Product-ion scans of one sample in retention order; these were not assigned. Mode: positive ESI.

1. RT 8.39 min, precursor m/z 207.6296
m/z | Intensität [%]
141.092 | 13
165.058 | 12
166.954 | 16
168.112 | 14
169.107 | 37
178.111 | 88
184.965 | 20
187.117 | 69
187.152 | 15
196.123 | 100

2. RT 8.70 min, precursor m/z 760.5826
m/z | Intensität [%]
124.999 | 8
146.986 | 4
184.074 | 100
185.078 | 10
186.082 | 3
462.225 | 3
577.512 | 2
585.719 | 4
621.078 | 4
760.583 | 32

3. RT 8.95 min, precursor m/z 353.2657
m/z | Intensität [%]
112.025 | 7
114.027 | 8
125.002 | 7
130.087 | 8
131.004 | 18
171.960 | 8
295.198 | 11
350.249 | 7
350.757 | 14
353.266 | 100

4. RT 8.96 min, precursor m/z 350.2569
m/z | Intensität [%]
112.028 | 16
131.001 | 9
149.010 | 7
223.048 | 10
231.143 | 24
232.148 | 7
295.195 | 11
313.212 | 10
331.213 | 8
350.258 | 100

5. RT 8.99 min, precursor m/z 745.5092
m/z | Intensität [%]
295.195 | 50
296.191 | 17
313.206 | 58
314.208 | 18
331.213 | 74
415.236 | 100
416.241 | 28
433.243 | 16
699.500 | 33
745.514 | 26

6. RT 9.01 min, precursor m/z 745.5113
m/z | Intensität [%]
295.193 | 46
313.206 | 58
314.207 | 15
331.215 | 56
332.218 | 14
369.230 | 21
370.237 | 14
415.237 | 100
416.239 | 22
699.511 | 41

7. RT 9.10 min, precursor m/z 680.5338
m/z | Intensität [%]
231.144 | 12
350.261 | 54
350.762 | 26
351.261 | 9
353.269 | 100
354.271 | 22
387.242 | 6
515.399 | 38
515.900 | 21
516.401 | 9

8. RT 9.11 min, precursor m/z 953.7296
m/z | Intensität [%]
293.180 | 22
295.199 | 23
311.191 | 23
313.206 | 38
329.201 | 13
331.214 | 23
623.454 | 100
624.457 | 41
625.463 | 14
953.728 | 16

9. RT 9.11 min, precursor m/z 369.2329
m/z | Intensität [%]
112.029 | 4
131.002 | 9
223.049 | 8
231.142 | 4
295.194 | 8
313.204 | 9
331.218 | 9
350.259 | 100
350.760 | 50
351.262 | 11

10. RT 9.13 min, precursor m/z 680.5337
m/z | Intensität [%]
231.144 | 17
350.261 | 60
350.762 | 42
351.262 | 10
353.269 | 100
354.271 | 17
387.242 | 5
515.400 | 49
515.900 | 43
516.400 | 18

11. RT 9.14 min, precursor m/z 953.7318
m/z | Intensität [%]
293.182 | 15
295.195 | 21
313.203 | 57
329.199 | 14
331.217 | 16
369.229 | 16
623.456 | 100
624.455 | 34
699.525 | 15
953.739 | 22

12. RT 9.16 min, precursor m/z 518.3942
m/z | Intensität [%]
112.028 | 9
223.049 | 15
231.143 | 17
295.195 | 9
313.205 | 9
350.259 | 100
350.761 | 62
351.261 | 19
515.396 | 17
515.899 | 18

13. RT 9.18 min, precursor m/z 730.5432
m/z | Intensität [%]
184.073 | 100
313.204 | 26
321.209 | 28
339.220 | 27
399.254 | 42
478.332 | 27
564.908 | 88
565.407 | 52
683.524 | 30
686.439 | 19

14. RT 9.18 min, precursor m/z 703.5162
m/z | Intensität [%]
184.074 | 100
295.201 | 11
372.269 | 12
381.273 | 16
478.333 | 10
537.405 | 19
537.892 | 33
538.390 | 20
538.882 | 17
685.507 | 11

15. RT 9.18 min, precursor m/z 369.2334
m/z | Intensität [%]
112.028 | 10
131.003 | 5
223.049 | 7
231.143 | 5
295.196 | 8
313.204 | 14
331.216 | 8
350.259 | 100
350.760 | 37
351.259 | 8

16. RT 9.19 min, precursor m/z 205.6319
m/z | Intensität [%]
95.085 | 10
98.976 | 14
100.991 | 10
111.118 | 9
112.989 | 13
131.002 | 100
149.011 | 52
167.023 | 9
194.122 | 10
203.131 | 23

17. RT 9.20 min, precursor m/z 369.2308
m/z | Intensität [%]
112.029 | 8
131.002 | 10
223.052 | 11
295.193 | 14
313.207 | 13
331.213 | 9
350.259 | 100
350.759 | 48
351.258 | 10
359.265 | 8

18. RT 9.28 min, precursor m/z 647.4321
m/z | Intensität [%]
327.217 | 3
343.195 | 100
344.197 | 20
345.274 | 3
346.198 | 4
361.203 | 19
362.203 | 3
411.285 | 3
438.092 | 3
557.343 | 3

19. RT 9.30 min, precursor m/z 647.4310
m/z | Intensität [%]
253.161 | 4
282.329 | 4
327.230 | 11
343.194 | 100
344.197 | 19
345.215 | 5
361.206 | 22
362.216 | 6
493.857 | 4
636.366 | 4

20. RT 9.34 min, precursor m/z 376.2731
m/z | Intensität [%]
147.115 | 13
232.942 | 13
243.019 | 13
244.168 | 15
260.915 | 14
339.217 | 23
339.276 | 15
354.255 | 14
361.211 | 18
376.273 | 100

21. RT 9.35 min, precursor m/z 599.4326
m/z | Intensität [%]
319.196 | 62
320.196 | 11
321.196 | 3
321.229 | 3
337.205 | 100
338.208 | 25
339.214 | 4
355.218 | 11
356.220 | 2
599.430 | 12

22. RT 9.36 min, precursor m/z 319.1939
m/z | Intensität [%]
133.101 | 10
135.113 | 11
149.131 | 9
171.034 | 9
178.113 | 14
189.163 | 8
207.173 | 8
239.099 | 9
263.232 | 8
319.196 | 100

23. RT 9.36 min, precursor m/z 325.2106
m/z | Intensität [%]
114.968 | 4
285.273 | 7
319.194 | 4
323.185 | 5
325.211 | 100

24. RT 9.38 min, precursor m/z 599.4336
m/z | Intensität [%]
319.196 | 64
320.200 | 21
321.202 | 3
337.207 | 100
338.210 | 22
339.208 | 4
341.196 | 2
355.217 | 7
356.218 | 2
599.432 | 6

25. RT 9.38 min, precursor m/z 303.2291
m/z | Intensität [%]
110.980 | 7
121.102 | 3
135.137 | 5
147.118 | 7
149.131 | 3
252.150 | 4
260.081 | 4
281.185 | 7
299.198 | 3
303.229 | 100

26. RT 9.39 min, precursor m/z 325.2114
m/z | Intensität [%]
98.116 | 7
108.995 | 6
264.240 | 4
277.234 | 4
285.277 | 10
290.210 | 6
305.213 | 4
323.191 | 10
325.213 | 100

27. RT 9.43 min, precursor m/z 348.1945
m/z | Intensität [%]
203.145 | 8
219.175 | 49
220.176 | 5
317.144 | 14
335.151 | 31
336.163 | 12
337.154 | 6
337.204 | 9
339.213 | 6
348.196 | 100

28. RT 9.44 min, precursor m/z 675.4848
m/z | Intensität [%]
319.199 | 52
337.206 | 100
338.215 | 40
339.221 | 59
369.212 | 33
537.885 | 37
672.438 | 100
672.933 | 57
673.439 | 50
675.489 | 58

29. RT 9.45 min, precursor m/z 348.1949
m/z | Intensität [%]
203.142 | 16
219.175 | 100
220.177 | 32
279.087 | 13
301.155 | 11
317.142 | 62
335.152 | 63
336.157 | 15
339.214 | 22
348.198 | 58

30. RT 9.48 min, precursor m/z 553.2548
m/z | Intensität [%]
244.148 | 3
327.213 | 3
339.225 | 4
376.273 | 21
376.775 | 11
377.279 | 4
419.188 | 5
420.186 | 3
551.402 | 4
553.255 | 100

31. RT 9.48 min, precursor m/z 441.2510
m/z | Intensität [%]
321.212 | 64
322.209 | 22
339.220 | 100
340.224 | 27
357.227 | 35
358.235 | 14
395.249 | 38
396.250 | 22
413.250 | 8
441.251 | 46

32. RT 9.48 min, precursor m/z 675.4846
m/z | Intensität [%]
319.195 | 42
321.211 | 34
337.205 | 69
338.208 | 21
339.217 | 35
399.765 | 13
672.427 | 25
672.950 | 17
673.434 | 13
675.482 | 100

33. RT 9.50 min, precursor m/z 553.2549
m/z | Intensität [%]
223.045 | 2
321.206 | 4
322.214 | 2
339.220 | 6
343.195 | 2
376.275 | 5
405.170 | 2
419.186 | 13
420.188 | 4
553.257 | 100

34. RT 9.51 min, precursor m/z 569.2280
m/z | Intensität [%]
313.845 | 9
349.346 | 8
402.081 | 9
413.498 | 9
448.885 | 9
478.317 | 13
525.211 | 8
528.477 | 9
531.458 | 8
569.232 | 100

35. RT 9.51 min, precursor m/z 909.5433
m/z | Intensität [%]
479.128 | 1
553.255 | 100
554.150 | 1
554.258 | 45
555.262 | 10
557.906 | 1

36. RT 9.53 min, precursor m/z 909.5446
m/z | Intensität [%]
379.285 | 1
419.205 | 2
553.098 | 1
553.256 | 100
553.461 | 1
554.258 | 37
555.261 | 11
556.258 | 2
720.365 | 1
766.416 | 1

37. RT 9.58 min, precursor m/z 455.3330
m/z | Intensität [%]
184.104 | 8
186.937 | 9
210.071 | 9
270.919 | 9
339.224 | 21
349.224 | 9
350.091 | 10
378.047 | 8
414.255 | 9
455.337 | 100

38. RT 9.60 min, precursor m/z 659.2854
m/z | Intensität [%]
309.205 | 2
319.196 | 5
327.216 | 2
337.017 | 2
337.201 | 3
339.226 | 2
345.225 | 2
367.290 | 2
516.771 | 2
659.286 | 100

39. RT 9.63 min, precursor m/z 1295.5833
m/z | Intensität [%]
659.286 | 100
660.291 | 34
661.290 | 10
662.288 | 3
677.298 | 3
955.477 | 1
977.440 | 5
977.938 | 4
978.446 | 4
1295.578 | 19

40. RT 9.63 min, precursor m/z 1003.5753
m/z | Intensität [%]
367.283 | 13
368.287 | 5
659.286 | 100
659.789 | 3
660.289 | 37
661.289 | 8
828.417 | 7
828.920 | 4
829.425 | 3
1003.579 | 5

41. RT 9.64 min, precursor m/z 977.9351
m/z | Intensität [%]
339.283 | 4
637.305 | 14
638.309 | 8
659.287 | 100
659.789 | 4
660.291 | 37
661.297 | 14
677.292 | 4
975.429 | 4
977.929 | 14

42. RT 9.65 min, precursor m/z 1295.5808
m/z | Intensität [%]
659.288 | 100
659.794 | 1
660.292 | 38
661.295 | 7
677.298 | 2
977.452 | 2
977.926 | 2
1295.583 | 11

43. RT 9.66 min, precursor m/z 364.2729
m/z | Intensität [%]
112.026 | 11
147.116 | 6
238.151 | 5
300.880 | 5
309.208 | 11
327.224 | 17
345.241 | 12
345.756 | 14
346.216 | 10
364.272 | 100

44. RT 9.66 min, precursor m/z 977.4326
m/z | Intensität [%]
339.284 | 15
340.292 | 8
581.236 | 10
637.305 | 10
659.287 | 100
660.288 | 38
661.299 | 7
828.925 | 5
975.579 | 13
977.437 | 11

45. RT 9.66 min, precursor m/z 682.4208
m/z | Intensität [%]
147.115 | 26
339.287 | 100
340.296 | 19
364.287 | 10
367.282 | 52
368.281 | 21
582.242 | 16
637.298 | 12
638.304 | 18
682.424 | 49

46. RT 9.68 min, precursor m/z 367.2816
m/z | Intensität [%]
131.003 | 9
149.013 | 6
299.234 | 8
309.210 | 9
327.223 | 13
328.230 | 7
345.224 | 11
350.278 | 7
365.279 | 7
367.285 | 100

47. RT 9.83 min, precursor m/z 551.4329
m/z | Intensität [%]
257.248 | 17
294.229 | 19
295.197 | 80
296.202 | 41
313.204 | 96
331.218 | 100
413.345 | 32
414.347 | 17
422.346 | 37
551.432 | 35

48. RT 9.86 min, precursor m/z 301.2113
m/z | Intensität [%]
104.080 | 6
193.152 | 6
212.237 | 6
239.231 | 7
240.240 | 5
257.245 | 11
258.249 | 41
259.252 | 9
276.261 | 7
301.213 | 100

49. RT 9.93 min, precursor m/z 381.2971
m/z | Intensität [%]
112.028 | 21
131.002 | 29
223.047 | 10
245.161 | 16
295.193 | 9
313.212 | 17
341.239 | 10
378.795 | 21
379.298 | 11
381.298 | 100

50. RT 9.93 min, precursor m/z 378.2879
m/z | Intensität [%]
112.028 | 30
131.002 | 10
223.051 | 18
245.158 | 21
246.157 | 5
323.218 | 7
341.238 | 10
342.247 | 6
359.247 | 9
378.290 | 100

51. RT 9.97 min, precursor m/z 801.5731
m/z | Intensität [%]
323.227 | 40
341.237 | 87
342.242 | 27
359.246 | 47
397.265 | 16
443.271 | 100
444.272 | 18
755.567 | 23
756.563 | 17
801.579 | 42

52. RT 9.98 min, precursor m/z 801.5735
m/z | Intensität [%]
184.076 | 23
323.225 | 39
341.237 | 91
359.244 | 61
397.266 | 21
415.270 | 18
443.266 | 100
444.275 | 30
755.563 | 26
801.579 | 21

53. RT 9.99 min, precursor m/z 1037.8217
m/z | Intensität [%]
321.208 | 16
323.224 | 14
339.221 | 36
341.237 | 23
359.243 | 19
397.261 | 17
679.518 | 100
680.520 | 49
681.530 | 19
1037.837 | 29

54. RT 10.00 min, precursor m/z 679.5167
m/z | Intensität [%]
321.210 | 19
323.229 | 31
339.218 | 32
340.228 | 12
341.237 | 48
342.250 | 11
359.245 | 33
538.380 | 12
659.650 | 14
679.521 | 100

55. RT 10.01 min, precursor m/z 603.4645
m/z | Intensität [%]
321.210 | 85
322.212 | 13
323.211 | 10
339.222 | 100
340.220 | 41
341.227 | 10
357.233 | 30
358.236 | 14
381.299 | 11
603.469 | 20

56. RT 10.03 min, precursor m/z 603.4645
m/z | Intensität [%]
321.211 | 67
322.214 | 11
323.222 | 5
325.210 | 2
339.221 | 100
340.225 | 26
341.228 | 6
357.233 | 32
358.236 | 5
603.464 | 12

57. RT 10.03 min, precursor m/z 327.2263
m/z | Intensität [%]
135.132 | 7
164.152 | 11
247.238 | 10
248.239 | 5
284.312 | 6
285.272 | 8
306.093 | 7
325.193 | 5
327.229 | 100

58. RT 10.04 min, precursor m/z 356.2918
m/z | Intensität [%]
152.152 | 5
267.264 | 6
314.215 | 4
323.244 | 4
331.224 | 5
331.265 | 4
337.707 | 5
341.308 | 16
354.285 | 6
356.294 | 100

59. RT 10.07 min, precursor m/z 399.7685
m/z | Intensität [%]
112.027 | 10
131.001 | 6
223.047 | 14
245.158 | 9
323.227 | 11
341.236 | 22
359.249 | 13
378.290 | 100
378.790 | 63
379.293 | 22

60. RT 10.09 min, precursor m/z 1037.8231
m/z | Intensität [%]
321.210 | 17
323.229 | 14
339.217 | 36
341.239 | 22
359.243 | 22
679.520 | 100
680.521 | 41
681.520 | 19
685.439 | 17
1037.831 | 35

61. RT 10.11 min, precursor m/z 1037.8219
m/z | Intensität [%]
321.212 | 16
323.227 | 30
339.222 | 33
341.237 | 26
359.238 | 26
415.271 | 18
679.518 | 100
680.528 | 37
681.523 | 16
1037.833 | 30

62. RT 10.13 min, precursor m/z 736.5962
m/z | Intensität [%]
245.160 | 6
378.293 | 32
378.793 | 17
379.294 | 7
381.302 | 100
382.303 | 36
383.304 | 3
557.446 | 16
557.948 | 10
558.446 | 5

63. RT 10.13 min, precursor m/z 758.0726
m/z | Intensität [%]
135.011 | 12
184.074 | 100
321.208 | 10
339.220 | 12
478.330 | 12
504.351 | 11
578.919 | 24
579.427 | 14
741.567 | 16
742.574 | 14

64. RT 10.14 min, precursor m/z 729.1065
m/z | Intensität [%]
184.074 | 100
237.173 | 27
370.303 | 47
370.804 | 44
371.303 | 15
399.293 | 20
473.327 | 14
549.458 | 53
549.955 | 51
550.454 | 44

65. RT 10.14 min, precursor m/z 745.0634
m/z | Intensität [%]
381.300 | 60
382.303 | 100
383.305 | 63
384.309 | 11
478.330 | 5
564.911 | 10
565.409 | 9
565.925 | 5
741.566 | 5
742.575 | 4

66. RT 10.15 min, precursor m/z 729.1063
m/z | Intensität [%]
184.075 | 100
237.167 | 32
370.299 | 49
370.804 | 34
371.305 | 21
399.296 | 17
549.457 | 55
549.954 | 50
550.452 | 25
686.449 | 16

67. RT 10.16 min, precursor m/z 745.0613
m/z | Intensität [%]
184.072 | 6
381.297 | 65
382.303 | 100
383.304 | 82
384.308 | 12
476.314 | 4
478.328 | 8
564.909 | 14
565.414 | 8
565.912 | 6

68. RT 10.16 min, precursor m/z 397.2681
m/z | Intensität [%]
131.002 | 7
223.050 | 5
245.157 | 6
323.223 | 8
341.239 | 10
359.247 | 8
378.290 | 100
378.794 | 67
379.291 | 17
379.792 | 5

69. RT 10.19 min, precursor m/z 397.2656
m/z | Intensität [%]
112.029 | 7
131.003 | 11
223.052 | 12
323.229 | 14
341.237 | 15
359.248 | 14
378.290 | 100
378.791 | 57
379.236 | 7
379.292 | 23

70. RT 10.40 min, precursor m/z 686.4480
m/z | Intensität [%]
166.081 | 7
184.075 | 12
299.274 | 7
417.176 | 6
434.333 | 7
464.333 | 5
478.329 | 8
546.464 | 5
683.446 | 6
686.450 | 100

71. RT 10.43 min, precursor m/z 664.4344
m/z | Intensität [%]
299.257 | 6
313.271 | 14
353.230 | 6
495.272 | 5
524.505 | 7
537.481 | 5
590.735 | 5
661.430 | 7
662.512 | 6
664.435 | 100

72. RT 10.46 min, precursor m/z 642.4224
m/z | Intensität [%]
501.341 | 7
562.795 | 5
639.909 | 5
642.422 | 100

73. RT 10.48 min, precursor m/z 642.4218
m/z | Intensität [%]
361.361 | 4
456.259 | 4
471.097 | 5
473.091 | 5
487.286 | 4
561.762 | 3
639.427 | 3
639.924 | 3
640.431 | 6
642.424 | 100

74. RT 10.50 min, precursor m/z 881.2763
m/z | Intensität [%]
116.053 | 6
172.116 | 26
173.117 | 4
286.036 | 6
288.035 | 3
471.106 | 100
472.109 | 29
473.103 | 77
474.104 | 18
475.099 | 12

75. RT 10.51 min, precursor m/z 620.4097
m/z | Intensität [%]
243.156 | 5
317.187 | 6
617.415 | 3
617.463 | 7
620.411 | 100

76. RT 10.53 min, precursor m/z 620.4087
m/z | Intensität [%]
124.078 | 3
274.074 | 3
536.269 | 4
617.480 | 6
618.373 | 2
620.410 | 100

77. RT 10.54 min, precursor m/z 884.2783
m/z | Intensität [%]
172.115 | 20
286.036 | 4
288.031 | 4
471.106 | 45
472.109 | 33
473.104 | 100
474.107 | 37
475.100 | 27
476.102 | 6
477.098 | 5

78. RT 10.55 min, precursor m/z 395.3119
m/z | Intensität [%]
180.958 | 8
319.198 | 22
331.213 | 8
337.204 | 15
337.255 | 13
347.235 | 7
373.260 | 9
373.790 | 7
393.311 | 7
395.313 | 100

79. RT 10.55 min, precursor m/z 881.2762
m/z | Intensität [%]
116.052 | 4
172.115 | 16
173.119 | 3
270.024 | 3
286.039 | 6
471.104 | 100
472.107 | 21
473.103 | 69
474.105 | 16
475.102 | 8

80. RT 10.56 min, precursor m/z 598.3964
m/z | Intensität [%]
339.225 | 4
357.241 | 4
431.025 | 4
504.369 | 5
554.034 | 4
588.953 | 4
595.403 | 5
596.407 | 4
598.400 | 100

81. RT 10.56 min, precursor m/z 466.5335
m/z | Intensität [%]
116.050 | 5
172.111 | 5
286.042 | 4
329.870 | 6
395.316 | 4
396.308 | 6
399.758 | 6
466.536 | 100

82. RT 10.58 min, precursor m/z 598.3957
m/z | Intensität [%]
133.083 | 2
188.108 | 2
311.186 | 2
337.212 | 2
339.228 | 2
368.366 | 2
478.338 | 2
506.358 | 2
596.361 | 2
598.397 | 100

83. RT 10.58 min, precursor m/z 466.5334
m/z | Intensität [%]
242.283 | 4
395.307 | 4
423.327 | 7
424.325 | 5
441.326 | 5
443.165 | 5
466.536 | 100

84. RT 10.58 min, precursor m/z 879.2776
m/z | Intensität [%]
116.056 | 9
172.116 | 24
288.028 | 5
471.105 | 100
472.106 | 23
473.102 | 72
474.103 | 12
475.093 | 6
476.104 | 6
876.568 | 6

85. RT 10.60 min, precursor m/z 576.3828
m/z | Intensität [%]
402.875 | 4
421.821 | 4
468.273 | 5
482.538 | 4
504.352 | 3
537.354 | 3
570.276 | 4
572.908 | 4
574.392 | 3
576.379 | 100

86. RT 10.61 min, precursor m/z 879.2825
m/z | Intensität [%]
116.051 | 11
172.115 | 23
288.029 | 7
460.853 | 7
467.421 | 6
471.106 | 100
472.106 | 34
473.102 | 60
474.103 | 19
475.099 | 9

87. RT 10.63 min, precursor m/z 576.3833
m/z | Intensität [%]
95.088 | 2
312.859 | 2
322.871 | 3
355.222 | 2
421.797 | 2
565.306 | 2
573.426 | 2
574.431 | 2
574.479 | 2
576.386 | 100

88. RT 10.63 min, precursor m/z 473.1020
m/z | Intensität [%]
116.051 | 10
172.115 | 29
174.113 | 13
175.120 | 6
270.022 | 8
292.901 | 7
302.174 | 8
336.112 | 6
471.104 | 100
473.103 | 44

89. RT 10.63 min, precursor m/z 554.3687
m/z | Intensität [%]
177.113 | 8
188.122 | 8
343.060 | 8
391.780 | 10
462.871 | 8
499.877 | 9
536.053 | 9
551.370 | 6
551.440 | 6
554.372 | 100

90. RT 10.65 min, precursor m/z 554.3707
m/z | Intensität [%]
293.213 | 2
313.247 | 2
398.768 | 3
401.285 | 3
434.778 | 2
478.330 | 5
506.830 | 2
529.810 | 2
551.878 | 2
554.371 | 100

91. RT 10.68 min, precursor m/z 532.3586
m/z | Intensität [%]
177.115 | 6
253.785 | 6
253.925 | 6
267.139 | 6
412.848 | 6
449.829 | 6
510.785 | 6
512.990 | 6
529.419 | 17
532.359 | 100

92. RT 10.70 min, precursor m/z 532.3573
m/z | Intensität [%]
136.939 | 4
232.118 | 4
428.798 | 4
521.372 | 4
530.373 | 7
532.359 | 100

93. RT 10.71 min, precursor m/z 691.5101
m/z | Intensität [%]
184.073 | 28
323.213 | 11
341.237 | 11
353.225 | 10
359.245 | 11
607.498 | 9
608.496 | 6
688.480 | 7
689.488 | 19
691.511 | 100

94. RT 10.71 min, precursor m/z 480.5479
m/z | Intensität [%]
242.282 | 11
273.182 | 9
313.204 | 8
345.207 | 7
414.822 | 7
477.334 | 6
480.549 | 100

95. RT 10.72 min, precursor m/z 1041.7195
m/z | Intensität [%]
1038.688 | 9
1041.722 | 100

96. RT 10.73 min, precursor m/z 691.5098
m/z | Intensität [%]
184.074 | 30
323.229 | 10
341.236 | 14
342.240 | 9
409.256 | 11
607.504 | 10
608.483 | 8
688.498 | 11
689.492 | 27
691.510 | 100

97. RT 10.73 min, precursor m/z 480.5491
m/z | Intensität [%]
256.299 | 6
285.290 | 6
478.369 | 6
480.551 | 100

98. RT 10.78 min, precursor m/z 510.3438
m/z | Intensität [%]
126.057 | 5
144.074 | 5
343.886 | 5
464.348 | 5
469.267 | 5
471.100 | 7
507.361 | 11
508.368 | 11
508.586 | 13
510.346 | 100

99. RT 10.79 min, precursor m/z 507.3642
m/z | Intensität [%]
246.105 | 21
342.887 | 15
392.850 | 17
504.315 | 20
507.367 | 100

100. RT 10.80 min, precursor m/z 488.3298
m/z | Intensität [%]
222.906 | 11
319.193 | 6
342.864 | 6
399.266 | 7
403.182 | 6
424.300 | 7
442.812 | 7
465.746 | 6
486.334 | 7
488.332 | 100

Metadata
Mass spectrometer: maXis
Sample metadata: clinical group: chronic periodontitis; time: baseline (visit 1); method: C18 reversed-phase UPLC, maXis Q-TOF, positive ESI
Study: Periodontitis
MassIVE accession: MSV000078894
